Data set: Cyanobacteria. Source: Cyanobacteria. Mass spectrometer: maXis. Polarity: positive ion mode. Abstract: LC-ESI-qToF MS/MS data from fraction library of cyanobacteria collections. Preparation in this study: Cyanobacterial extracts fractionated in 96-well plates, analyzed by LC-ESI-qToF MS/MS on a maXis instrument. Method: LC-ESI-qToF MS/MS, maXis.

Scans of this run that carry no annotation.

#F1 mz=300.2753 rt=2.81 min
1) (113.132,0.06)
2) (140.141,0.12)
3) (143.078,0.10)
4) (180.988,0.06)
5) (182.884,0.06)
6) (196.913,0.07)
7) (216.112,0.08)
8) (219.124,0.07)
9) (221.111,0.08)
10) (222.012,0.07)
11) (228.043,0.07)
12) (230.013,0.08)
13) (236.166,0.07)
14) (257.246,0.12)
15) (259.939,0.09)
16) (262.055,0.08)
17) (263.733,0.07)
18) (264.245,0.08)
19) (275.927,0.08)
20) (287.128,0.09)
21) (290.110,0.07)
22) (300.279,1.00)

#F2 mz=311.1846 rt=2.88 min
1) (116.051,0.02)
2) (159.053,0.04)
3) (177.090,0.02)
4) (193.082,0.02)
5) (204.114,0.08)
6) (223.125,0.03)
7) (241.131,0.02)
8) (249.101,0.03)
9) (266.129,0.59)
10) (267.130,0.09)
11) (268.131,0.02)
12) (309.132,0.03)
13) (309.173,0.02)
14) (311.188,1.00)

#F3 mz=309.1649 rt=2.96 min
1) (45.953,0.17)
2) (77.061,0.18)
3) (116.053,0.18)
4) (159.053,0.19)
5) (169.069,0.15)
6) (177.089,1.00)
7) (178.091,0.35)
8) (179.103,0.38)
9) (191.191,0.21)
10) (193.079,0.38)
11) (195.105,0.17)
12) (204.113,0.32)
13) (253.133,0.30)
14) (266.128,0.32)
15) (275.165,0.45)
16) (277.143,0.57)
17) (277.179,0.19)
18) (287.897,0.18)
19) (291.219,0.16)
20) (307.106,0.19)
21) (307.155,0.29)
22) (309.168,0.73)

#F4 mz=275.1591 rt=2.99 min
1) (128.060,0.39)
2) (131.089,0.38)
3) (145.094,0.43)
4) (146.951,0.41)
5) (155.999,0.45)
6) (157.095,0.40)
7) (160.030,0.44)
8) (165.125,0.55)
9) (167.086,0.39)
10) (172.969,0.44)
11) (202.089,0.53)
12) (203.926,0.39)
13) (211.939,0.40)
14) (214.176,0.41)
15) (231.894,0.43)
16) (244.134,0.65)
17) (254.138,0.44)
18) (254.170,0.41)
19) (262.144,1.00)
20) (264.157,0.41)
21) (273.169,0.68)
22) (275.160,0.69)

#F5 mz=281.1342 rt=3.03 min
1) (101.953,0.05)
2) (118.105,0.07)
3) (137.090,0.05)
4) (145.104,0.05)
5) (153.957,0.05)
6) (162.974,0.06)
7) (163.043,0.06)
8) (165.128,0.05)
9) (166.964,0.06)
10) (175.024,0.05)
11) (179.121,0.05)
12) (181.028,0.06)
13) (192.926,0.06)
14) (195.024,0.06)
15) (205.131,0.05)
16) (213.039,0.05)
17) (217.069,0.05)
18) (222.131,0.06)
19) (236.025,0.05)
20) (264.076,0.05)
21) (264.124,0.11)
22) (281.134,1.00)

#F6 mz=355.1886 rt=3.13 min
1) (101.004,0.07)
2) (106.065,0.06)
3) (120.879,0.06)
4) (136.078,0.06)
5) (174.093,0.06)
6) (183.110,0.07)
7) (200.161,0.06)
8) (202.060,0.06)
9) (206.084,0.09)
10) (232.088,0.06)
11) (248.116,0.19)
12) (251.922,0.07)
13) (266.124,0.06)
14) (269.920,0.07)
15) (277.141,0.08)
16) (288.923,0.13)
17) (317.183,0.08)
18) (338.163,0.17)
19) (339.173,0.08)
20) (352.910,0.06)
21) (353.223,0.06)
22) (355.193,1.00)

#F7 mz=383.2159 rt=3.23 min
1) (50.013,0.07)
2) (165.061,0.05)
3) (184.961,0.08)
4) (203.105,1.00)
5) (211.152,0.07)
6) (217.070,0.05)
7) (221.117,0.18)
8) (227.060,0.05)
9) (251.092,0.07)
10) (255.107,0.06)
11) (256.128,0.07)
12) (286.154,0.07)
13) (290.904,0.06)
14) (295.097,0.07)
15) (303.190,0.05)
16) (307.147,0.06)
17) (324.147,0.07)
18) (341.118,0.06)
19) (346.241,0.05)
20) (369.817,0.07)
21) (381.265,0.15)
22) (383.215,0.14)

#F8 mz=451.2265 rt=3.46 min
1) (64.951,0.15)
2) (135.076,0.17)
3) (165.023,0.16)
4) (179.071,0.24)
5) (217.125,0.12)
6) (251.096,0.17)
7) (261.146,0.16)
8) (278.148,0.17)
9) (282.107,0.13)
10) (282.157,0.12)
11) (291.124,0.14)
12) (305.132,0.42)
13) (314.145,0.12)
14) (319.149,0.40)
15) (323.137,0.12)
16) (335.137,0.12)
17) (363.145,0.22)
18) (365.086,0.12)
19) (373.197,0.14)
20) (417.226,0.35)
21) (418.218,0.13)
22) (451.232,1.00)

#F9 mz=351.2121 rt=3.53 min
1) (99.079,0.07)
2) (109.102,0.07)
3) (128.064,0.07)
4) (152.057,0.07)
5) (166.109,0.07)
6) (177.132,0.08)
7) (178.104,0.07)
8) (179.140,0.07)
9) (191.103,0.10)
10) (197.100,0.07)
11) (207.101,0.33)
12) (215.054,0.07)
13) (221.111,0.10)
14) (236.139,0.07)
15) (244.967,0.07)
16) (263.126,0.18)
17) (273.142,0.07)
18) (331.197,0.10)
19) (333.207,0.08)
20) (334.207,0.08)
21) (349.199,0.14)
22) (351.213,1.00)

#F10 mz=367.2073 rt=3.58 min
1) (121.065,0.06)
2) (135.076,0.07)
3) (165.054,0.08)
4) (181.020,0.07)
5) (193.083,0.08)
6) (195.104,0.08)
7) (205.083,0.16)
8) (205.120,0.09)
9) (207.100,0.56)
10) (208.101,0.19)
11) (219.096,0.06)
12) (221.115,0.22)
13) (233.118,0.06)
14) (247.132,0.07)
15) (267.118,0.06)
16) (279.121,0.09)
17) (318.216,0.10)
18) (332.192,0.07)
19) (333.203,0.28)
20) (341.193,0.06)
21) (365.150,0.06)
22) (367.210,1.00)

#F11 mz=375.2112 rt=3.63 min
1) (150.064,0.08)
2) (152.046,0.14)
3) (184.097,0.11)
4) (191.068,0.50)
5) (192.072,0.21)
6) (193.080,0.09)
7) (205.084,0.09)
8) (228.110,0.11)
9) (231.135,0.38)
10) (245.113,0.14)
11) (246.123,1.00)
12) (247.125,0.21)
13) (248.137,0.08)
14) (259.128,0.09)
15) (263.121,0.09)
16) (269.112,0.08)
17) (271.163,0.08)
18) (287.125,0.39)
19) (339.194,0.09)
20) (357.208,0.09)
21) (373.196,0.16)
22) (375.212,0.75)

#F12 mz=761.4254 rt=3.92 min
1) (135.078,0.05)
2) (151.037,0.06)
3) (165.049,0.05)
4) (191.067,0.09)
5) (191.107,0.04)
6) (192.070,0.04)
7) (193.084,0.26)
8) (194.087,0.06)
9) (215.060,0.06)
10) (245.116,0.07)
11) (247.129,0.12)
12) (248.135,0.04)
13) (287.161,0.04)
14) (303.121,0.26)
15) (305.131,0.05)
16) (357.204,0.07)
17) (391.209,0.94)
18) (392.213,0.23)
19) (393.226,1.00)
20) (394.227,0.23)
21) (395.233,0.10)
22) (435.235,0.04)
